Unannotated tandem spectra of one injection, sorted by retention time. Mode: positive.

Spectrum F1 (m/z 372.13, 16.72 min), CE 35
129.35 16
146.96 18
181.19 18
240.69 40
259.26 18
260.20 100
307.63 31
313.27 18
327.57 18
336.55 37
349.26 50
354.10 39
355.14 51
356.02 53

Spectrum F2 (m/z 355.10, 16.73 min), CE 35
145.05 3
163.07 100

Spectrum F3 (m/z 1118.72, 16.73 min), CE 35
763.92 50
1020.54 100

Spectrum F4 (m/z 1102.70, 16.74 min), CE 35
339.22 7
485.31 23
486.34 20
607.40 9
608.39 11
647.24 24
648.34 26
665.26 100
666.23 76
892.40 12
971.49 7
1044.49 29
1083.81 20
1084.63 43

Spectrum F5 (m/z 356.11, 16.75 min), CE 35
145.09 4
163.10 84
164.14 100
337.95 7
346.75 6

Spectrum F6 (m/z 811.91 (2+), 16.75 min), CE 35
666.27 10
680.25 55
681.03 22
722.98 17
736.78 100
737.53 46
788.48 24
793.69 12
802.27 11
1066.45 8
1164.75 9
1165.64 19
1166.58 7
1222.64 7

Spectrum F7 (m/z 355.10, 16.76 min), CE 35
145.10 3
163.06 100

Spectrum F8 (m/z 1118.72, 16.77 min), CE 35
764.23 38
928.55 37
990.79 23
1074.16 100

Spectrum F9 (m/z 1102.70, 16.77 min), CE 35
485.32 25
486.28 18
607.27 15
608.29 10
647.27 31
648.29 25
665.28 100
666.31 79
892.35 14
893.49 12
971.49 10
1044.37 20
1083.64 19
1084.67 36

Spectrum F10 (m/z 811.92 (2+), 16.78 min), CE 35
666.51 16
680.26 52
681.04 19
722.93 12
728.18 6
736.80 100
737.55 47
788.54 25
793.66 8
802.59 6
1066.49 8
1164.48 6
1165.54 20
1222.60 8

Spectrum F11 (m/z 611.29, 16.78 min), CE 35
195.11 14
196.16 6
365.36 7
366.31 12
369.21 10
397.27 43
398.28 100
399.35 14
437.17 12
448.20 38
449.21 91
450.21 16
578.21 31
579.22 7

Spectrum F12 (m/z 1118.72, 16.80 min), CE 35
409.31 100
469.12 59
949.37 29
1047.89 77
1100.88 25

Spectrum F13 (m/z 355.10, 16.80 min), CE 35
145.06 3
163.06 100

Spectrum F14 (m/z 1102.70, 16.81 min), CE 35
339.25 6
485.23 20
486.23 16
647.30 32
648.31 22
665.28 100
666.30 49
892.41 8
971.35 9
989.57 6
1043.43 11
1044.49 17
1083.59 17
1084.56 28

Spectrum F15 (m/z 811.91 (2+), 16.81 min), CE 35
666.26 11
667.05 7
680.45 68
722.93 12
736.83 100
737.51 55
788.65 27
794.07 7
802.22 9
1066.55 6
1164.72 11
1165.62 19
1166.56 10
1222.60 8

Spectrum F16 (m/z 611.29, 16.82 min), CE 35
195.10 14
196.19 6
236.18 7
366.24 11
369.21 9
397.21 47
398.24 100
399.24 16
437.24 12
448.23 37
449.24 96
450.19 19
578.26 33
579.30 8

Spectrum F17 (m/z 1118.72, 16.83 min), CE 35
529.44 31
572.32 37
609.35 43
633.45 29
956.83 100

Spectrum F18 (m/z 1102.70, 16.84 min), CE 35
485.29 33
486.21 23
607.23 9
608.36 9
647.26 37
648.26 27
665.30 100
666.31 88
892.35 15
971.45 8
1043.46 9
1044.55 28
1083.63 16
1084.67 42

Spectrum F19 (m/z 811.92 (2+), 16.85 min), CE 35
666.31 13
680.25 54
681.06 22
723.04 18
736.78 100
737.53 52
788.58 27
793.66 9
802.30 9
1066.45 8
1164.65 10
1165.58 20
1166.53 8
1222.56 7

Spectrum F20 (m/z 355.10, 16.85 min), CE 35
145.12 4
163.03 100

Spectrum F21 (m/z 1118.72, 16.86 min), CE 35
468.50 21
671.34 100
934.63 82
957.11 22

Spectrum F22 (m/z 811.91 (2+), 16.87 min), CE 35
666.59 14
680.25 52
681.02 26
723.07 13
736.78 100
737.51 48
788.38 17
789.14 10
793.65 9
802.10 8
1066.52 8
1164.62 11
1165.57 19
1222.56 8

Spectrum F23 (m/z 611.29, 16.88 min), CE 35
195.11 16
196.17 8
366.24 12
368.26 6
369.23 11
397.19 42
398.23 99
399.31 23
437.22 13
448.19 45
449.18 100
450.25 32
578.23 29
579.25 13

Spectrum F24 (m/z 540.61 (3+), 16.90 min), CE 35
378.96 52
412.09 43
426.38 42
435.97 46
440.79 32
442.29 27
466.09 38
505.32 28
508.12 50
509.20 30
527.03 27
529.17 44
719.93 27
736.45 100

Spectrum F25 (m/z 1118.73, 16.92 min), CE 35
567.45 15
650.40 75
749.48 11
776.23 46
873.09 81
1003.21 18
1094.33 100

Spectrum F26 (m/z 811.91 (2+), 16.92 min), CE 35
666.33 8
680.46 65
681.47 7
722.82 13
736.79 100
737.56 50
788.32 19
789.04 13
793.71 11
802.23 10
1066.47 9
1164.51 8
1165.61 20
1222.64 11

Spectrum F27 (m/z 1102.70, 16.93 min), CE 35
485.31 28
486.28 17
504.35 9
607.24 10
608.30 9
647.25 37
648.29 36
665.26 100
666.21 88
891.49 8
892.36 20
1044.41 26
1083.64 15
1084.62 46

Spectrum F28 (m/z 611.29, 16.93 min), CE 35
195.12 13
196.17 9
366.20 14
368.26 8
369.20 11
397.24 48
398.27 96
399.39 26
437.20 11
448.24 49
449.24 100
450.20 31
578.24 35
579.35 11

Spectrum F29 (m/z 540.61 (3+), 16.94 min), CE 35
259.22 100
295.95 50
318.65 47
327.43 48
362.39 51
367.72 58
406.40 58
447.50 100
462.29 75
484.43 46
505.02 45
531.92 52
614.65 41
736.35 78

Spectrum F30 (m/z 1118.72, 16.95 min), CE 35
348.35 36
627.11 100
711.40 17
717.61 46
973.29 58
1070.92 26
1100.22 64

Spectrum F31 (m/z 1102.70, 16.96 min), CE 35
339.15 10
485.31 33
486.31 20
607.23 16
647.29 28
648.37 27
665.26 100
666.27 99
892.43 12
971.48 9
1043.43 12
1044.48 28
1083.56 19
1084.65 60

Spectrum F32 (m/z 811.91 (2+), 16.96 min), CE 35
666.26 12
667.03 7
680.43 61
722.83 12
736.80 100
737.51 53
788.58 25
793.79 11
802.29 9
1066.47 7
1164.57 7
1165.58 18
1166.57 9
1222.58 8

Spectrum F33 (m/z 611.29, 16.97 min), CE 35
195.13 14
196.18 7
366.26 12
369.22 9
397.27 44
398.23 100
399.31 28
436.19 8
437.21 14
448.26 42
449.28 91
450.26 30
578.34 28
579.30 13

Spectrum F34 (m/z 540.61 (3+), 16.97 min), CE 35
367.67 50
368.36 43
376.24 100
377.46 40
386.03 58
408.28 75
412.06 34
452.10 38
478.63 44
482.92 38
522.07 66
523.15 72
602.98 34
709.93 40

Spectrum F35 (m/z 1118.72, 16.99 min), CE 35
798.31 100

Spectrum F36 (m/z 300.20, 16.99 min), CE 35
283.20 100

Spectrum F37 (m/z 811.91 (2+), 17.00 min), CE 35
666.27 12
680.27 55
681.01 21
723.12 16
736.76 100
737.53 47
788.33 15
789.08 12
793.76 9
1066.43 9
1164.57 8
1165.55 17
1166.56 7
1222.63 8

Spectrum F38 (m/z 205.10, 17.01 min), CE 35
188.07 100

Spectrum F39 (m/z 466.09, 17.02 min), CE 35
207.20 8
308.09 6
334.12 7
363.12 5
368.84 100
391.18 4
406.64 4
423.04 5
425.07 10
434.08 39
441.45 4
447.24 6
448.04 8
448.90 7

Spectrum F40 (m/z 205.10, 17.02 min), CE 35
188.05 100

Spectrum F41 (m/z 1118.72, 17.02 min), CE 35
429.29 11
832.68 20
893.85 58
940.37 28
1089.05 100

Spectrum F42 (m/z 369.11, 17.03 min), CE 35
130.20 5
207.11 100

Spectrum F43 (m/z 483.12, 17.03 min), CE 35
180.25 5
200.20 11
205.21 12
279.11 5
290.12 10
349.40 10
354.13 10
365.63 6
369.21 7
381.11 11
441.99 22
454.72 45
465.20 100
465.86 6

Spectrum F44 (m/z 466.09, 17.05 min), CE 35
174.10 8
205.17 6
206.83 13
286.28 6
333.99 13
365.46 6
368.86 100
390.10 8
416.83 6
424.78 6
433.99 7
443.04 7
448.28 13
449.24 12

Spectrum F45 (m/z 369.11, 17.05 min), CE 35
130.14 5
207.09 100

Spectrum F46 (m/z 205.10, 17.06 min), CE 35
188.10 100

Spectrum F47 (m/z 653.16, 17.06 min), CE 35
207.09 8
276.19 12
368.76 13
410.92 19
442.81 9
473.08 14
489.36 13
490.28 9
491.12 12
572.59 44
606.30 8
607.33 100
625.21 10
633.27 18

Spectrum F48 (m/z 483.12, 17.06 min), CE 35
186.25 21
189.27 7
208.04 7
269.15 8
282.90 17
352.26 8
353.35 9
392.36 11
437.60 11
441.75 6
448.54 28
452.93 18
465.15 100
466.03 28

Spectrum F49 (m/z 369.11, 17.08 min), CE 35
130.18 4
207.03 100

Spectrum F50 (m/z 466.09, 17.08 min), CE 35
207.06 19
303.74 4
367.87 4
368.88 100
448.58 14

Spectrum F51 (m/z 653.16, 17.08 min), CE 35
195.35 11
222.18 17
303.13 18
368.92 44
414.10 15
485.16 21
555.44 23
571.19 31
592.77 18
607.59 100
624.68 48
625.38 29
626.13 46
634.91 28

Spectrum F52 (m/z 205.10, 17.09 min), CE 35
188.09 100

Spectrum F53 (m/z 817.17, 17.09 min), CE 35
315.55 14
326.82 18
369.18 13
486.61 21
576.92 23
582.84 16
604.69 23
640.17 16
641.36 15
672.72 100
743.14 59
797.84 13
799.15 27
800.69 43

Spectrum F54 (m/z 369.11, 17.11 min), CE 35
130.14 5
207.09 100

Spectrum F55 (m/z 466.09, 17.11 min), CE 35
207.15 20
303.56 8
368.36 23
369.05 100
408.38 4
447.99 6
448.89 22

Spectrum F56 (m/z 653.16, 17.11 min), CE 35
518.54 7
563.96 12
572.91 30
607.31 100
620.65 20
642.39 83

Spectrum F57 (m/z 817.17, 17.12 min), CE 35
385.93 19
475.44 24
486.73 14
491.03 33
514.02 15
569.19 34
608.64 38
653.39 23
655.10 15
718.33 12
734.41 17
743.37 100
794.35 15
809.07 21

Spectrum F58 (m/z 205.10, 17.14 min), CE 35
188.09 100

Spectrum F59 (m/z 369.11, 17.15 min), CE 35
130.13 5
207.05 100

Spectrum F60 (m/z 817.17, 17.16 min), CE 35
501.89 14
551.68 22
569.20 16
607.20 37
618.39 26
687.56 57
725.91 25
729.58 100
763.23 50
780.09 22
786.81 19
798.56 37

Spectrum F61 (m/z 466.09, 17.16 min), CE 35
207.07 17
303.73 7
368.85 100
434.21 3
448.25 11
448.91 11

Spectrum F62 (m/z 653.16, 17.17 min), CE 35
205.17 56
297.09 80
323.35 39
441.37 96
572.56 100
607.28 73

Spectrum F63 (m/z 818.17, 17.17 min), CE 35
455.11 7
481.43 10
554.43 10
642.25 9
665.76 28
679.97 52
736.44 54
743.41 13
744.66 10
777.85 88
786.45 100
787.46 7
794.42 7
800.63 22

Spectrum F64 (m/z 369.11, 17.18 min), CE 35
130.11 5
207.05 100

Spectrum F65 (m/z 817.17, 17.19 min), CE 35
369.06 21
423.11 13
461.29 32
470.43 56
471.94 100
487.14 43
566.34 74
571.60 18
606.33 28
617.80 49
687.37 28
715.14 62
739.36 86
743.31 36

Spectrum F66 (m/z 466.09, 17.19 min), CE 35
207.15 8
303.60 4
368.22 7
368.94 100
447.81 4
448.88 15

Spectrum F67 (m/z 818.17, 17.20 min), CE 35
351.44 8
571.52 6
665.87 18
679.91 45
687.09 10
722.42 14
727.25 7
735.33 6
736.52 59
744.53 9
763.73 12
777.80 49
786.37 100
786.98 8

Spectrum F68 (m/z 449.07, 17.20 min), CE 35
130.14 7
156.20 6
162.24 5
173.37 4
189.14 13
207.14 100
249.43 5
287.28 10
316.07 5
368.97 100
369.61 4
430.87 10

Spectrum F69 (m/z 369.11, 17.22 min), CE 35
130.10 5
207.07 100

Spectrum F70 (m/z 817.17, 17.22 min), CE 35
283.16 64
464.52 53
493.03 19
676.47 10
686.86 36
743.38 100
769.90 83
773.80 35
800.06 56

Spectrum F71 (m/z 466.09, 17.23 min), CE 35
207.19 17
303.60 4
368.26 14
368.89 100
448.78 17

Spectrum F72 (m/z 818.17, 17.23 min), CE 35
455.23 14
665.86 30
679.97 44
706.31 8
727.65 20
735.57 9
736.41 100
744.28 38
764.59 10
777.87 95
786.38 76
787.09 14
801.01 9
803.46 12

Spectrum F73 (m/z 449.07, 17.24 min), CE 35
130.16 17
148.05 10
156.28 7
162.19 9
190.19 14
195.13 19
207.06 83
235.99 6
286.18 6
287.11 38
302.31 10
316.31 6
368.89 100
430.42 10

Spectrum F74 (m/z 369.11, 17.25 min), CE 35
130.11 5
207.07 100

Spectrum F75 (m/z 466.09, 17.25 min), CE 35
207.10 19
336.33 4
344.94 6
368.98 100
448.20 13
448.98 14

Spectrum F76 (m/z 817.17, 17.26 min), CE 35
452.37 77
493.46 35
509.08 24
534.00 28
569.54 26
637.98 33
648.26 59
687.01 57
697.23 16
727.22 32
743.47 100
758.62 28

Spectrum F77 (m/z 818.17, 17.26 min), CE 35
472.19 11
665.74 8
679.90 61
688.14 13
722.51 9
736.38 79
743.46 11
744.27 15
777.75 87
778.48 8
786.43 100
788.23 10
795.53 14
801.20 30

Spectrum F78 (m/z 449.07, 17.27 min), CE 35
130.28 9
156.10 5
165.18 12
172.94 9
174.01 16
196.27 7
207.17 100
287.10 8
353.24 8
369.05 99
373.92 7
403.71 8
431.04 7
440.74 6

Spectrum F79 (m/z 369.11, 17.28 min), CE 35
130.13 5
207.09 100

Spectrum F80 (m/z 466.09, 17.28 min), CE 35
207.16 12
345.01 10
368.87 100
448.70 14

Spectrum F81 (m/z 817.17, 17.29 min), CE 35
431.14 9
465.22 14
654.02 15
686.96 51
694.41 12
735.17 4
743.38 100
794.94 9
799.92 22

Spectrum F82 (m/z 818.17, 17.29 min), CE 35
642.28 7
665.99 12
679.78 38
686.95 9
722.43 13
727.81 8
736.30 45
736.92 7
744.29 12
777.77 48
786.42 100
794.97 10
801.21 29
808.35 7

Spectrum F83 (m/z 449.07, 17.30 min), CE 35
130.26 7
155.96 13
173.96 6
195.09 7
207.10 100
258.99 4
260.28 10
273.28 12
287.15 9
302.49 7
343.17 5
368.98 89
375.41 4
431.09 7

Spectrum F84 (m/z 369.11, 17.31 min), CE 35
130.07 5
207.10 100

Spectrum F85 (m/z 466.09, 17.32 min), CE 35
207.18 16
303.26 4
303.99 6
345.12 16
368.86 100
448.16 11
449.01 9

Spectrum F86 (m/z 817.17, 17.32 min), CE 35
308.32 9
312.19 11
518.19 12
574.49 25
626.32 23
656.87 23
680.42 11
686.69 100
687.36 8
719.44 12
743.41 60
780.44 14
781.41 10
800.42 28

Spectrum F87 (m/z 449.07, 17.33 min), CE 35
139.29 10
174.08 21
189.04 13
196.05 12
207.17 100
236.10 28
273.30 12
286.33 13
287.16 17
368.48 15
369.21 90
397.69 22
430.18 12
431.26 57

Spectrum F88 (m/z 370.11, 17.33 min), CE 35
130.10 4
131.11 4
207.10 57
208.08 100
250.25 4
352.06 4

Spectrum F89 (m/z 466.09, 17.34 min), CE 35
207.06 13
327.11 3
345.03 27
368.87 100
448.40 18

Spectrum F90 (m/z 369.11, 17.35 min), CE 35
130.17 5
207.05 100

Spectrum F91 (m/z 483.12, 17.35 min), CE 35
180.35 11
286.23 10
305.46 12
321.41 8
338.34 9
340.64 8
344.20 20
397.40 11
419.18 12
422.74 13
423.44 10
465.19 100
466.19 47
473.71 30

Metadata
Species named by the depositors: Brassica oleracea var. capitata
MS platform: LTQ-FT (Thermo Fisher Scientific)
Sample: tissue: leaf; organism: Brassica oleracea var. capitata; treatment: 0t compost; cultivar: YR Seisyun
Project: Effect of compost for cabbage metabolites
